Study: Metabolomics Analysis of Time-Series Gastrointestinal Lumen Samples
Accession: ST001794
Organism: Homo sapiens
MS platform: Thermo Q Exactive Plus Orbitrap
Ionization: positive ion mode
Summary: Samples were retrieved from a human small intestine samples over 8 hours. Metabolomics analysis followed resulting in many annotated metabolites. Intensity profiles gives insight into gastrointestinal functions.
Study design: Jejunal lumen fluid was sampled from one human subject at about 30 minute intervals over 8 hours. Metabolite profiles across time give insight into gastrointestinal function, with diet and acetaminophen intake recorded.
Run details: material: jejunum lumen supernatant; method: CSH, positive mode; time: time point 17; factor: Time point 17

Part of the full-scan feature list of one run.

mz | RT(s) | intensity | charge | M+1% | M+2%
256.1764 | 25 | 2.2e5 | - | - | -
240.1814 | 25 | 2.2e5 | - | - | -
184.1340 | 25 | 2.1e5 | - | - | -
166.0539 | 25 | 2.0e5 | - | - | -
270.9788 | 25 | 1.8e5 | - | - | -
210.1498 | 25 | 1.7e5 | - | - | -
156.1390 | 25 | 1.6e5 | - | - | -
261.1122 | 25 | 1.5e5 | - | - | -
144.1389 | 25 | 1.2e5 | - | - | -
123.0557 | 25 | 1.2e5 | - | - | -
126.0919 | 25 | 1.1e5 | - | - | -
133.1058 | 25 | 1.1e5 | - | - | -
267.1118 | 26 | 4.3e5 | - | - | -
226.1424 | 26 | 3.4e5 | - | - | -
200.0746 | 26 | 5.4e5 | - | - | -
299.1270 | 26 | 4.7e5 | - | - | -
174.1496 | 26 | 3.3e5 | - | - | -
157.0841 | 26 | 3.1e5 | - | - | -
190.1446 | 26 | 1.2e5 | - | - | -
295.1166 | 26 | 1.2e5 | - | - | -
194.1171 | 27 | 7.8e5 | - | - | -
225.1108 | 27 | 4.1e5 | - | - | -
385.1964 | 27 | 4.0e5 | - | - | -
560.2654 | 27 | 3.6e5 | - | - | -
215.1261 | 27 | 3.4e5 | - | - | -
125.9868 | 27 | 2.6e5 | - | - | -
267.1327 | 27 | 2.5e5 | - | - | -
309.1494 | 27 | 2.4e5 | - | - | -
243.1714 | 27 | 1.4e5 | - | - | -
210.1710 | 27 | 1.4e5 | - | - | -
536.3280 | 27 | 1.3e5 | - | - | -
180.1391 | 27 | 1.3e5 | - | - | -
299.1481 | 27 | 1.2e5 | - | - | -
327.1182 | 27 | 1.2e5 | - | - | -
267.1217 | 27 | 1.2e5 | - | - | -
133.3294 | 27 | 1.2e5 | - | - | -
297.1324 | 27 | 1.1e5 | - | - | -
217.1919 | 27 | 7.3e5 | - | - | -
286.2026 | 27 | 7.2e5 | - | - | -
530.2997 | 27 | 7.1e5 | 1 | 27 | -
